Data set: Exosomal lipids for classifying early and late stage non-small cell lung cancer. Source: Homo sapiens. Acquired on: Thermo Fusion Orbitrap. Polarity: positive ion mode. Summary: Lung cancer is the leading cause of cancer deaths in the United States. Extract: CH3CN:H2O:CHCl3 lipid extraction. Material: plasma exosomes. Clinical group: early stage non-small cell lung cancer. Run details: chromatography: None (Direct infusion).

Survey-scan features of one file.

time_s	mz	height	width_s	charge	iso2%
413	404.915	5.2e4	75	-	-
419	879.741	5.4e5	27	-	-
419	897.730	1.7e5	32	-	-
419	926.816	8.8e4	59	-	-
419	922.734	7.4e4	264	-	-
419	871.715	4.6e4	86	-	-
419	227.128	4.2e4	70	-	-
424	406.953	5.4e4	113	-	-
424	598.848	4.8e4	65	-	-
424	478.844	4.4e4	59	-	-
424	329.243	4.3e4	70	-	-
429	270.978	1.9e5	129	-	-
429	447.904	6.7e4	113	-	-
429	828.809	6.1e4	75	-	-
429	696.847	6.0e4	59	-	-
429	446.888	6.0e4	221	-	-
429	514.875	5.1e4	43	-	-
429	336.927	4.8e4	54	-	-
429	242.925	4.7e4	59	-	-
429	737.167	4.6e4	59	-	-
429	533.205	4.5e4	59	-	-
429	777.123	4.3e4	59	-	-
429	397.230	4.2e4	43	-	-
429	284.910	3.9e4	59	-	-
435	666.836	5.6e4	54	-	-
435	601.192	5.5e4	75	-	-
435	744.852	4.8e4	48	-	-
435	669.558	3.5e4	27	-	-
435	650.850	3.3e4	43	-	-
435	204.093	3.2e4	59	-	-
440	300.202	2.7e5	43	-	-
445	664.887	4.9e4	59	-	-
445	762.819	3.7e4	43	-	-
451	288.922	5.5e4	75	-	-
451	530.861	4.8e4	59	-	-
451	616.816	4.5e4	59	-	-
456	548.828	4.0e4	59	-	-
478	848.770	8.2e5	81	-	-
483	898.786	6.6e5	38	-	-
483	761.588	6.4e5	129	-	-
